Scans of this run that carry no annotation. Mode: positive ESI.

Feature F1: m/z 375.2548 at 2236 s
| m/z | Int. |
| --- | --- |
| 127.030 | 414 |
| 249.111 | 1000 |
| 283.263 | 345 |
| 289.153 | 345 |

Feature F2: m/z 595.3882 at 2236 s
| m/z | Int. |
| --- | --- |
| 90.983 | 43 |
| 104.107 | 45 |
| 105.115 | 47 |
| 121.065 | 39 |
| 184.078 | 34 |
| 200.240 | 38 |
| 215.095 | 38 |
| 216.922 | 38 |
| 239.236 | 36 |
| 283.283 | 28 |
| 309.216 | 39 |
| 319.150 | 39 |
| 403.325 | 41 |
| 475.332 | 41 |
| 575.100 | 32 |
| 592.469 | 98 |
| 593.487 | 28 |
| 595.381 | 1000 |

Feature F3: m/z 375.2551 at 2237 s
| m/z | Int. |
| --- | --- |
| 111.042 | 111 |
| 127.037 | 64 |
| 157.060 | 58 |
| 213.896 | 56 |
| 249.109 | 111 |
| 290.205 | 149 |
| 304.171 | 56 |
| 305.160 | 58 |
| 372.364 | 70 |
| 373.343 | 58 |
| 375.250 | 1000 |

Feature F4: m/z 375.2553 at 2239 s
| m/z | Int. |
| --- | --- |
| 106.953 | 361 |
| 111.041 | 250 |
| 127.037 | 333 |
| 157.065 | 403 |
| 158.168 | 347 |
| 172.081 | 361 |
| 185.092 | 278 |
| 187.072 | 292 |
| 193.042 | 319 |
| 218.101 | 306 |
| 249.110 | 1000 |
| 250.113 | 764 |
| 268.980 | 306 |
| 283.267 | 264 |
| 290.148 | 264 |
| 291.820 | 306 |
| 331.069 | 278 |
| 331.181 | 278 |

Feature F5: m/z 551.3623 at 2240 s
| m/z | Int. |
| --- | --- |
| 103.958 | 7 |
| 104.107 | 30 |
| 105.113 | 11 |
| 124.999 | 8 |
| 163.023 | 7 |
| 184.073 | 146 |
| 199.093 | 9 |
| 235.185 | 7 |
| 258.105 | 11 |
| 283.249 | 7 |
| 298.298 | 7 |
| 311.284 | 7 |
| 426.220 | 8 |
| 483.332 | 7 |
| 491.260 | 8 |
| 532.370 | 9 |
| 549.369 | 7 |
| 551.355 | 1000 |

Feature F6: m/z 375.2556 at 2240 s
| m/z | Int. |
| --- | --- |
| 107.089 | 54 |
| 127.036 | 136 |
| 157.062 | 59 |
| 171.081 | 59 |
| 185.091 | 107 |
| 248.108 | 45 |
| 249.043 | 56 |
| 249.107 | 282 |
| 289.157 | 68 |
| 307.122 | 56 |
| 373.279 | 65 |
| 375.251 | 1000 |

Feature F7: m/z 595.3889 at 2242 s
| m/z | Int. |
| --- | --- |
| 97.098 | 33 |
| 104.107 | 75 |
| 148.107 | 34 |
| 167.010 | 36 |
| 184.074 | 45 |
| 226.945 | 30 |
| 243.120 | 34 |
| 249.030 | 31 |
| 282.311 | 30 |
| 295.240 | 34 |
| 309.975 | 37 |
| 391.376 | 31 |
| 403.273 | 33 |
| 487.068 | 30 |
| 526.295 | 34 |
| 575.103 | 34 |
| 593.335 | 34 |
| 595.381 | 1000 |

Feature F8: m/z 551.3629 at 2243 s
| m/z | Int. |
| --- | --- |
| 77.876 | 16 |
| 98.988 | 13 |
| 104.106 | 133 |
| 105.033 | 13 |
| 167.978 | 16 |
| 184.074 | 260 |
| 185.074 | 22 |
| 200.956 | 15 |
| 216.091 | 13 |
| 258.109 | 38 |
| 311.282 | 15 |
| 312.297 | 14 |
| 344.965 | 19 |
| 363.225 | 15 |
| 424.228 | 14 |
| 525.912 | 14 |
| 549.375 | 15 |
| 551.355 | 1000 |

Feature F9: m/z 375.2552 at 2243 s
| m/z | Int. |
| --- | --- |
| 125.057 | 56 |
| 127.030 | 40 |
| 129.041 | 54 |
| 187.072 | 47 |
| 197.129 | 56 |
| 203.103 | 52 |
| 232.106 | 49 |
| 248.104 | 54 |
| 249.114 | 108 |
| 250.111 | 45 |
| 270.004 | 54 |
| 371.133 | 45 |
| 375.251 | 1000 |

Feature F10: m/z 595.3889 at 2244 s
| m/z | Int. |
| --- | --- |
| 104.106 | 67 |
| 158.958 | 41 |
| 177.112 | 23 |
| 184.075 | 28 |
| 209.116 | 25 |
| 226.949 | 25 |
| 264.259 | 26 |
| 282.282 | 46 |
| 325.123 | 23 |
| 328.372 | 29 |
| 349.206 | 23 |
| 392.293 | 25 |
| 482.209 | 26 |
| 517.995 | 26 |
| 551.581 | 23 |
| 592.456 | 42 |
| 592.604 | 29 |
| 595.382 | 1000 |

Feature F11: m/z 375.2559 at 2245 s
| m/z | Int. |
| --- | --- |
| 127.036 | 403 |
| 157.060 | 1000 |
| 165.124 | 298 |
| 171.094 | 298 |
| 231.102 | 298 |
| 232.096 | 254 |
| 242.012 | 358 |
| 249.109 | 716 |
| 249.218 | 358 |
| 250.114 | 254 |
| 280.906 | 284 |
| 283.259 | 313 |
| 284.267 | 343 |
| 289.141 | 552 |
| 324.923 | 343 |

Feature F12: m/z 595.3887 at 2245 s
| m/z | Int. |
| --- | --- |
| 89.055 | 24 |
| 104.107 | 68 |
| 122.071 | 25 |
| 126.062 | 25 |
| 158.960 | 64 |
| 167.972 | 26 |
| 176.990 | 24 |
| 184.039 | 25 |
| 226.951 | 39 |
| 234.177 | 26 |
| 240.098 | 27 |
| 429.370 | 26 |
| 457.335 | 27 |
| 524.258 | 27 |
| 592.465 | 40 |
| 593.349 | 40 |
| 593.615 | 38 |
| 595.381 | 1000 |

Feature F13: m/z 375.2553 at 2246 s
| m/z | Int. |
| --- | --- |
| 98.035 | 403 |
| 111.039 | 284 |
| 129.057 | 298 |
| 156.075 | 477 |
| 157.062 | 373 |
| 187.075 | 358 |
| 217.112 | 284 |
| 232.116 | 388 |
| 249.108 | 1000 |
| 250.114 | 313 |
| 253.195 | 284 |
| 269.985 | 298 |
| 273.097 | 284 |
| 283.270 | 313 |
| 290.152 | 298 |
| 291.154 | 298 |
| 305.101 | 284 |

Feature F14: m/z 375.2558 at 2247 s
| m/z | Int. |
| --- | --- |
| 98.036 | 211 |
| 127.037 | 221 |
| 156.076 | 211 |
| 185.092 | 242 |
| 241.996 | 211 |
| 249.107 | 1000 |
| 289.152 | 221 |
| 290.155 | 263 |
| 360.279 | 200 |
| 373.193 | 211 |

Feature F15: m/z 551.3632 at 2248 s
| m/z | Int. |
| --- | --- |
| 104.107 | 211 |
| 105.110 | 33 |
| 123.082 | 22 |
| 125.001 | 45 |
| 184.073 | 484 |
| 185.075 | 36 |
| 185.980 | 22 |
| 212.103 | 23 |
| 226.956 | 35 |
| 230.936 | 22 |
| 258.112 | 45 |
| 270.278 | 23 |
| 271.289 | 28 |
| 312.285 | 22 |
| 344.980 | 22 |
| 492.250 | 38 |
| 533.385 | 24 |
| 551.356 | 1000 |

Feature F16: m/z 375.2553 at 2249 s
| m/z | Int. |
| --- | --- |
| 111.042 | 45 |
| 112.041 | 47 |
| 123.044 | 51 |
| 127.034 | 89 |
| 185.098 | 53 |
| 187.110 | 51 |
| 189.103 | 62 |
| 203.071 | 49 |
| 249.111 | 165 |
| 283.261 | 69 |
| 304.168 | 42 |
| 312.318 | 42 |
| 358.658 | 56 |
| 375.250 | 1000 |

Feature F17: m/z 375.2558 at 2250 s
| m/z | Int. |
| --- | --- |
| 127.032 | 74 |
| 159.107 | 43 |
| 162.108 | 67 |
| 248.103 | 94 |
| 249.107 | 200 |
| 255.230 | 47 |
| 274.225 | 45 |
| 283.266 | 45 |
| 289.147 | 34 |
| 303.668 | 49 |
| 358.263 | 61 |
| 373.162 | 47 |
| 375.251 | 1000 |

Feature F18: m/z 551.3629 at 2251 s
| m/z | Int. |
| --- | --- |
| 104.106 | 282 |
| 105.108 | 52 |
| 125.002 | 27 |
| 126.006 | 25 |
| 163.015 | 23 |
| 181.092 | 31 |
| 184.073 | 466 |
| 185.076 | 48 |
| 227.208 | 25 |
| 240.095 | 25 |
| 258.107 | 24 |
| 271.146 | 24 |
| 491.252 | 27 |
| 492.237 | 36 |
| 509.253 | 25 |
| 532.365 | 25 |
| 548.383 | 38 |
| 551.356 | 1000 |

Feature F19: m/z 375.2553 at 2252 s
| m/z | Int. |
| --- | --- |
| 111.040 | 51 |
| 132.997 | 60 |
| 155.069 | 34 |
| 170.966 | 45 |
| 171.078 | 51 |
| 248.100 | 41 |
| 249.108 | 139 |
| 250.104 | 36 |
| 283.260 | 43 |
| 317.167 | 47 |
| 375.251 | 1000 |

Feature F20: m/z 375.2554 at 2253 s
| m/z | Int. |
| --- | --- |
| 132.063 | 373 |
| 171.079 | 451 |
| 175.030 | 373 |
| 185.095 | 333 |
| 249.105 | 1000 |
| 250.107 | 765 |
| 268.263 | 392 |
| 308.259 | 392 |
| 312.321 | 373 |
| 333.011 | 412 |

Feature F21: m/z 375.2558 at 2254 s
| m/z | Int. |
| --- | --- |
| 111.043 | 43 |
| 127.036 | 46 |
| 156.072 | 32 |
| 160.051 | 37 |
| 171.084 | 42 |
| 248.110 | 35 |
| 249.110 | 179 |
| 250.117 | 114 |
| 322.915 | 31 |
| 375.251 | 1000 |

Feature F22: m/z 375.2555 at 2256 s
| m/z | Int. |
| --- | --- |
| 97.029 | 36 |
| 111.043 | 56 |
| 113.058 | 28 |
| 155.068 | 27 |
| 171.091 | 27 |
| 181.063 | 32 |
| 224.194 | 27 |
| 248.102 | 53 |
| 249.109 | 131 |
| 250.111 | 68 |
| 289.141 | 20 |
| 304.162 | 29 |
| 308.217 | 35 |
| 375.251 | 1000 |

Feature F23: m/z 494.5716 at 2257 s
| m/z | Int. |
| --- | --- |
| 139.109 | 33 |
| 149.134 | 30 |
| 158.962 | 73 |
| 159.044 | 30 |
| 177.080 | 31 |
| 184.074 | 30 |
| 226.948 | 86 |
| 270.316 | 64 |
| 271.326 | 40 |
| 423.258 | 28 |
| 433.272 | 37 |
| 448.273 | 28 |
| 465.290 | 28 |
| 472.091 | 28 |
| 476.269 | 45 |
| 492.519 | 33 |
| 492.555 | 33 |
| 494.566 | 1000 |

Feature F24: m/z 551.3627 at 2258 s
| m/z | Int. |
| --- | --- |
| 104.107 | 210 |
| 165.132 | 20 |
| 166.059 | 26 |
| 184.073 | 579 |
| 258.109 | 25 |
| 474.370 | 20 |
| 491.246 | 35 |
| 532.382 | 27 |
| 549.353 | 20 |
| 551.355 | 1000 |

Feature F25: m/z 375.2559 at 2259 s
| m/z | Int. |
| --- | --- |
| 111.042 | 21 |
| 127.034 | 20 |
| 128.951 | 20 |
| 155.065 | 39 |
| 159.044 | 22 |
| 185.093 | 18 |
| 187.074 | 34 |
| 248.104 | 36 |
| 249.112 | 105 |
| 266.283 | 20 |
| 289.139 | 27 |
| 329.183 | 20 |
| 332.014 | 21 |
| 361.117 | 21 |
| 375.251 | 1000 |

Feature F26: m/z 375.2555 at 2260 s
| m/z | Int. |
| --- | --- |
| 98.037 | 20 |
| 111.038 | 22 |
| 127.037 | 51 |
| 129.055 | 20 |
| 155.069 | 20 |
| 156.073 | 24 |
| 157.067 | 20 |
| 171.081 | 22 |
| 185.090 | 25 |
| 191.069 | 21 |
| 248.103 | 36 |
| 249.109 | 125 |
| 250.113 | 24 |
| 265.143 | 19 |
| 290.141 | 42 |
| 304.667 | 19 |
| 360.230 | 27 |
| 375.250 | 1000 |

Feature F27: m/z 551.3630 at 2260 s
| m/z | Int. |
| --- | --- |
| 104.107 | 164 |
| 124.998 | 29 |
| 129.987 | 18 |
| 136.096 | 19 |
| 140.925 | 16 |
| 149.137 | 17 |
| 167.980 | 17 |
| 184.073 | 482 |
| 185.073 | 43 |
| 186.094 | 16 |
| 218.127 | 16 |
| 258.111 | 37 |
| 368.322 | 18 |
| 403.297 | 18 |
| 526.665 | 18 |
| 532.370 | 26 |
| 549.291 | 18 |
| 551.356 | 1000 |

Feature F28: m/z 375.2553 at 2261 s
| m/z | Int. |
| --- | --- |
| 98.033 | 27 |
| 107.091 | 27 |
| 111.040 | 53 |
| 127.036 | 30 |
| 156.081 | 34 |
| 157.059 | 39 |
| 159.038 | 24 |
| 171.079 | 30 |
| 197.012 | 24 |
| 232.098 | 24 |
| 234.110 | 26 |
| 249.110 | 232 |
| 250.127 | 26 |
| 283.264 | 27 |
| 284.272 | 30 |
| 299.006 | 29 |
| 340.813 | 26 |
| 375.250 | 1000 |

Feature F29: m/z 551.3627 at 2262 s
| m/z | Int. |
| --- | --- |
| 54.933 | 23 |
| 104.107 | 238 |
| 105.108 | 23 |
| 124.998 | 41 |
| 184.073 | 714 |
| 185.076 | 46 |
| 190.907 | 26 |
| 207.994 | 22 |
| 214.114 | 22 |
| 247.176 | 23 |
| 264.095 | 28 |
| 277.134 | 22 |
| 279.090 | 22 |
| 367.313 | 29 |
| 368.321 | 30 |
| 491.257 | 26 |
| 532.378 | 32 |
| 551.357 | 1000 |

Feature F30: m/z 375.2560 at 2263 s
| m/z | Int. |
| --- | --- |
| 111.042 | 35 |
| 119.066 | 35 |
| 155.072 | 42 |
| 159.039 | 33 |
| 167.982 | 37 |
| 171.077 | 32 |
| 185.091 | 64 |
| 228.198 | 38 |
| 249.110 | 202 |
| 250.107 | 42 |
| 269.264 | 32 |
| 283.257 | 32 |
| 285.265 | 37 |
| 299.336 | 35 |
| 312.332 | 38 |
| 373.216 | 35 |
| 375.251 | 1000 |

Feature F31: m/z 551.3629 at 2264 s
| m/z | Int. |
| --- | --- |
| 75.103 | 42 |
| 104.106 | 690 |
| 105.113 | 73 |
| 158.960 | 40 |
| 170.094 | 44 |
| 184.073 | 1000 |
| 226.953 | 40 |
| 270.272 | 54 |
| 311.307 | 40 |
| 316.308 | 40 |
| 345.237 | 40 |
| 346.226 | 44 |
| 367.326 | 73 |
| 377.403 | 48 |
| 473.297 | 40 |
| 491.254 | 77 |
| 532.372 | 61 |
| 533.385 | 63 |

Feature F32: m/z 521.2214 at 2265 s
| m/z | Int. |
| --- | --- |
| 98.070 | 35 |
| 105.033 | 44 |
| 123.044 | 107 |
| 177.091 | 1000 |
| 177.143 | 39 |
| 178.093 | 159 |
| 179.096 | 50 |
| 205.076 | 31 |
| 214.115 | 43 |
| 215.093 | 31 |
| 345.136 | 46 |
| 399.173 | 134 |
| 400.178 | 57 |
| 445.268 | 31 |
| 450.228 | 36 |
| 482.301 | 33 |
| 518.371 | 88 |

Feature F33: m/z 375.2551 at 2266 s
| m/z | Int. |
| --- | --- |
| 155.067 | 50 |
| 185.101 | 48 |
| 187.075 | 74 |
| 248.101 | 46 |
| 249.110 | 218 |
| 250.114 | 39 |
| 290.138 | 41 |
| 304.171 | 41 |
| 305.170 | 41 |
| 344.065 | 46 |
| 373.247 | 48 |
| 375.251 | 1000 |

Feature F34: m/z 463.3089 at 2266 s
| m/z | Int. |
| --- | --- |
| 111.037 | 258 |
| 156.076 | 270 |
| 157.080 | 141 |
| 158.961 | 196 |
| 160.976 | 196 |
| 186.089 | 227 |
| 209.079 | 141 |
| 214.967 | 147 |
| 215.083 | 141 |
| 225.044 | 196 |
| 226.948 | 215 |
| 243.120 | 184 |
| 274.199 | 178 |
| 294.315 | 1000 |
| 295.318 | 325 |
| 312.331 | 159 |
| 338.163 | 202 |
| 404.384 | 172 |

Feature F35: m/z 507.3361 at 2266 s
| m/z | Int. |
| --- | --- |
| 83.008 | 14 |
| 98.984 | 14 |
| 104.106 | 14 |
| 179.168 | 14 |
| 200.111 | 16 |
| 226.019 | 14 |
| 243.114 | 14 |
| 255.119 | 18 |
| 294.936 | 16 |
| 301.265 | 14 |
| 317.249 | 15 |
| 367.316 | 23 |
| 381.191 | 23 |
| 421.221 | 16 |
| 435.252 | 16 |
| 449.235 | 17 |
| 450.240 | 16 |
| 507.330 | 1000 |

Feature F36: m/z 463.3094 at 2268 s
| m/z | Int. |
| --- | --- |
| 109.100 | 16 |
| 154.064 | 16 |
| 156.074 | 23 |
| 215.086 | 17 |
| 226.803 | 14 |
| 226.950 | 15 |
| 252.237 | 15 |
| 270.246 | 14 |
| 294.315 | 165 |
| 295.316 | 28 |
| 312.324 | 31 |
| 329.180 | 14 |
| 337.160 | 45 |
| 346.803 | 14 |
| 348.271 | 15 |
| 377.197 | 16 |
| 430.928 | 14 |
| 463.303 | 1000 |

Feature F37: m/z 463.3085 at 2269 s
| m/z | Int. |
| --- | --- |
| 125.131 | 17 |
| 141.055 | 17 |
| 142.060 | 28 |
| 154.999 | 18 |
| 156.072 | 28 |
| 172.078 | 17 |
| 180.085 | 19 |
| 186.084 | 28 |
| 226.950 | 24 |
| 254.247 | 19 |
| 275.814 | 19 |
| 294.316 | 232 |
| 299.056 | 25 |
| 312.323 | 25 |
| 337.162 | 28 |
| 339.170 | 19 |
| 378.218 | 19 |
| 463.303 | 1000 |

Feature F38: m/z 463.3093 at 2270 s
| m/z | Int. |
| --- | --- |
| 111.042 | 23 |
| 125.133 | 15 |
| 127.037 | 15 |
| 141.053 | 17 |
| 142.025 | 40 |
| 155.007 | 15 |
| 156.074 | 24 |
| 158.961 | 29 |
| 186.085 | 21 |
| 225.040 | 16 |
| 226.949 | 21 |
| 254.246 | 19 |
| 294.314 | 243 |
| 295.319 | 45 |
| 312.328 | 63 |
| 337.161 | 42 |
| 392.294 | 22 |
| 463.302 | 1000 |

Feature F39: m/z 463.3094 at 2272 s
| m/z | Int. |
| --- | --- |
| 97.102 | 81 |
| 127.038 | 72 |
| 127.062 | 81 |
| 141.054 | 68 |
| 142.020 | 114 |
| 158.965 | 134 |
| 173.024 | 72 |
| 226.951 | 98 |
| 226.986 | 85 |
| 254.246 | 114 |
| 294.315 | 1000 |
| 294.366 | 81 |
| 295.318 | 316 |
| 299.063 | 107 |
| 311.258 | 75 |
| 312.324 | 378 |
| 313.322 | 117 |
| 337.164 | 195 |

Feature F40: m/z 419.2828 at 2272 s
| m/z | Int. |
| --- | --- |
| 111.044 | 536 |
| 142.062 | 1000 |
| 143.060 | 512 |
| 155.063 | 463 |
| 156.080 | 658 |
| 171.057 | 634 |
| 177.106 | 512 |
| 203.057 | 488 |
| 211.093 | 488 |
| 217.119 | 512 |
| 221.058 | 463 |
| 292.133 | 512 |
| 293.138 | 975 |
| 294.133 | 488 |
| 296.323 | 634 |
| 326.189 | 463 |
| 417.181 | 488 |

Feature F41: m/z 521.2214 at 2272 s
| m/z | Int. |
| --- | --- |
| 105.034 | 75 |
| 167.061 | 42 |
| 177.090 | 653 |
| 178.094 | 117 |
| 184.070 | 149 |
| 205.079 | 42 |
| 317.203 | 48 |
| 345.126 | 67 |
| 346.136 | 42 |
| 377.193 | 75 |
| 399.177 | 103 |
| 400.174 | 52 |
| 461.302 | 46 |
| 517.872 | 42 |
| 518.372 | 67 |
| 519.267 | 48 |
| 519.381 | 119 |
| 521.215 | 1000 |

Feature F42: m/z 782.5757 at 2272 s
| m/z | Int. |
| --- | --- |
| 146.981 | 162 |
| 184.073 | 1000 |
| 185.076 | 37 |
| 510.291 | 64 |
| 577.521 | 38 |
| 599.507 | 53 |
| 600.512 | 44 |
| 723.490 | 64 |
| 724.513 | 38 |
| 782.572 | 136 |

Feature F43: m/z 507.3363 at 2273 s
| m/z | Int. |
| --- | --- |
| 104.108 | 476 |
| 126.017 | 147 |
| 142.063 | 159 |
| 156.077 | 129 |
| 164.009 | 135 |
| 167.980 | 777 |
| 169.970 | 147 |
| 184.076 | 247 |
| 197.031 | 135 |
| 200.103 | 141 |
| 277.213 | 129 |
| 331.214 | 129 |
| 345.982 | 129 |
| 367.312 | 129 |
| 449.241 | 1000 |
| 450.236 | 129 |
| 467.260 | 141 |
| 468.249 | 129 |

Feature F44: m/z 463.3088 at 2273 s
| m/z | Int. |
| --- | --- |
| 112.047 | 16 |
| 155.010 | 40 |
| 158.964 | 33 |
| 188.063 | 16 |
| 215.089 | 18 |
| 226.956 | 28 |
| 254.250 | 16 |
| 283.933 | 16 |
| 294.315 | 495 |
| 295.318 | 84 |
| 312.326 | 105 |
| 337.160 | 61 |
| 337.199 | 24 |
| 379.205 | 15 |
| 392.292 | 27 |
| 461.297 | 15 |
| 461.332 | 17 |
| 463.302 | 1000 |

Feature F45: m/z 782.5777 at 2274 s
| m/z | Int. |
| --- | --- |
| 146.982 | 134 |
| 184.073 | 1000 |
| 185.075 | 53 |
| 226.950 | 33 |
| 510.297 | 83 |
| 577.517 | 43 |
| 599.498 | 50 |
| 600.520 | 34 |
| 723.493 | 87 |
| 724.498 | 31 |
| 782.577 | 107 |

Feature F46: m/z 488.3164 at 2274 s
| m/z | Int. |
| --- | --- |
| 120.966 | 131 |
| 145.999 | 242 |
| 146.998 | 55 |
| 153.086 | 40 |
| 166.042 | 42 |
| 176.992 | 613 |
| 177.990 | 91 |
| 195.001 | 118 |
| 220.034 | 40 |
| 248.209 | 42 |
| 365.301 | 78 |
| 367.320 | 133 |
| 427.255 | 107 |
| 445.269 | 1000 |
| 446.270 | 337 |
| 447.281 | 219 |
| 448.285 | 78 |
| 473.301 | 50 |

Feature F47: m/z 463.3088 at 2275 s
| m/z | Int. |
| --- | --- |
| 155.010 | 52 |
| 156.072 | 27 |
| 171.063 | 22 |
| 186.088 | 26 |
| 191.111 | 13 |
| 199.092 | 22 |
| 212.085 | 14 |
| 215.089 | 17 |
| 226.950 | 16 |
| 294.315 | 346 |
| 295.317 | 43 |
| 312.326 | 94 |
| 313.326 | 19 |
| 337.162 | 61 |
| 377.184 | 21 |
| 392.294 | 47 |
| 448.317 | 14 |
| 463.304 | 1000 |

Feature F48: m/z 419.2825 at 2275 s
| m/z | Int. |
| --- | --- |
| 142.059 | 433 |
| 143.060 | 233 |
| 171.065 | 233 |
| 184.087 | 255 |
| 281.099 | 211 |
| 292.136 | 222 |
| 293.131 | 1000 |
| 294.136 | 333 |
| 320.195 | 278 |
| 363.316 | 233 |
| 375.197 | 222 |
| 380.775 | 211 |
| 417.287 | 244 |
| 417.327 | 244 |

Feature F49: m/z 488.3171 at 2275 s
| m/z | Int. |
| --- | --- |
| 120.964 | 100 |
| 141.994 | 45 |
| 145.998 | 152 |
| 176.992 | 742 |
| 195.005 | 92 |
| 291.270 | 52 |
| 347.033 | 52 |
| 365.303 | 129 |
| 366.306 | 42 |
| 367.316 | 82 |
| 427.258 | 51 |
| 428.258 | 49 |
| 429.272 | 70 |
| 445.267 | 1000 |
| 446.274 | 229 |
| 447.283 | 239 |
| 448.281 | 43 |
| 471.318 | 46 |

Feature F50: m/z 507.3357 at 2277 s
| m/z | Int. |
| --- | --- |
| 104.105 | 145 |
| 121.071 | 24 |
| 124.936 | 38 |
| 142.949 | 24 |
| 167.981 | 267 |
| 184.073 | 40 |
| 185.990 | 47 |
| 226.954 | 35 |
| 241.181 | 32 |
| 303.184 | 31 |
| 334.362 | 26 |
| 363.297 | 26 |
| 378.234 | 26 |
| 449.238 | 283 |
| 450.243 | 59 |
| 451.233 | 27 |
| 467.251 | 48 |
| 507.329 | 1000 |

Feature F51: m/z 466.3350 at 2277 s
| m/z | Int. |
| --- | --- |
| 98.984 | 71 |
| 155.009 | 105 |
| 294.315 | 1000 |
| 295.319 | 243 |
| 312.325 | 254 |
| 313.330 | 37 |
| 392.291 | 82 |
| 448.320 | 38 |
| 463.302 | 386 |
| 464.305 | 273 |
| 466.329 | 38 |

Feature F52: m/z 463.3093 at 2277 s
| m/z | Int. |
| --- | --- |
| 155.009 | 77 |
| 156.074 | 21 |
| 186.085 | 20 |
| 199.095 | 19 |
| 254.262 | 17 |
| 294.316 | 558 |
| 295.324 | 46 |
| 312.326 | 174 |
| 337.159 | 60 |
| 392.288 | 75 |
| 448.317 | 24 |
| 463.302 | 1000 |

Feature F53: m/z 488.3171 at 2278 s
| m/z | Int. |
| --- | --- |
| 120.965 | 168 |
| 145.998 | 144 |
| 147.001 | 31 |
| 158.960 | 44 |
| 176.993 | 896 |
| 177.996 | 56 |
| 195.002 | 102 |
| 365.298 | 89 |
| 366.305 | 56 |
| 427.259 | 93 |
| 428.264 | 40 |
| 429.272 | 101 |
| 430.285 | 46 |
| 445.268 | 1000 |
| 446.270 | 324 |
| 447.283 | 368 |
| 448.283 | 59 |
| 488.312 | 36 |

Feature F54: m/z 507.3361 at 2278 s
| m/z | Int. |
| --- | --- |
| 79.070 | 30 |
| 104.106 | 230 |
| 111.042 | 27 |
| 119.087 | 27 |
| 124.939 | 34 |
| 142.060 | 27 |
| 156.070 | 26 |
| 157.049 | 28 |
| 167.980 | 188 |
| 184.074 | 117 |
| 185.992 | 41 |
| 227.004 | 26 |
| 287.142 | 27 |
| 449.242 | 336 |
| 450.240 | 57 |
| 467.252 | 48 |
| 503.077 | 28 |
| 507.329 | 1000 |

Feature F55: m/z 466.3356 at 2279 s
| m/z | Int. |
| --- | --- |
| 142.026 | 42 |
| 155.010 | 67 |
| 294.316 | 1000 |
| 295.319 | 287 |
| 312.327 | 262 |
| 313.326 | 80 |
| 392.292 | 104 |
| 393.292 | 34 |
| 463.302 | 346 |
| 464.304 | 274 |

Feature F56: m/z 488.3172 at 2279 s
| m/z | Int. |
| --- | --- |
| 120.966 | 144 |
| 145.998 | 31 |
| 165.009 | 31 |
| 176.992 | 695 |
| 177.996 | 60 |
| 182.008 | 31 |
| 195.002 | 186 |
| 347.294 | 44 |
| 365.304 | 108 |
| 367.314 | 55 |
| 427.262 | 139 |
| 429.275 | 37 |
| 445.267 | 1000 |
| 446.271 | 393 |
| 446.675 | 33 |
| 447.281 | 447 |
| 448.289 | 64 |
| 486.100 | 39 |

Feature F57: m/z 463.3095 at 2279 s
| m/z | Int. |
| --- | --- |
| 98.983 | 35 |
| 155.011 | 87 |
| 156.076 | 44 |
| 158.966 | 54 |
| 186.089 | 36 |
| 198.053 | 35 |
| 223.069 | 30 |
| 294.316 | 1000 |
| 295.318 | 92 |
| 312.326 | 220 |
| 313.331 | 42 |
| 337.159 | 65 |
| 392.291 | 77 |

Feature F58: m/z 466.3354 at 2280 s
| m/z | Int. |
| --- | --- |
| 98.982 | 41 |
| 142.024 | 37 |
| 155.010 | 87 |
| 294.315 | 1000 |
| 295.318 | 226 |
| 312.325 | 240 |
| 313.328 | 47 |
| 392.289 | 88 |
| 463.304 | 179 |
| 464.306 | 171 |

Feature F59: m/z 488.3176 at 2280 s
| m/z | Int. |
| --- | --- |
| 120.967 | 202 |
| 145.996 | 206 |
| 157.065 | 34 |
| 176.993 | 1000 |
| 177.996 | 66 |
| 195.003 | 163 |
| 219.048 | 38 |
| 280.986 | 36 |
| 365.302 | 134 |
| 366.294 | 51 |
| 367.314 | 91 |
| 427.259 | 183 |
| 429.273 | 51 |
| 445.269 | 964 |
| 446.271 | 277 |
| 447.284 | 470 |
| 448.291 | 98 |
| 488.323 | 36 |

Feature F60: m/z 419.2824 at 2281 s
| m/z | Int. |
| --- | --- |
| 112.048 | 338 |
| 119.087 | 338 |
| 123.040 | 354 |
| 123.080 | 323 |
| 142.061 | 661 |
| 146.984 | 323 |
| 149.020 | 323 |
| 155.068 | 338 |
| 177.085 | 307 |
| 227.193 | 354 |
| 293.139 | 1000 |
| 294.137 | 323 |
| 351.182 | 369 |
| 415.234 | 292 |

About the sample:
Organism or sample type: Homo sapiens
Acquired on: maXis
Clinical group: cystic fibrosis
Material: sputum
Method: maXis instrument, HPLC
Title: CF sputum HPLC CF v non-CF maxis
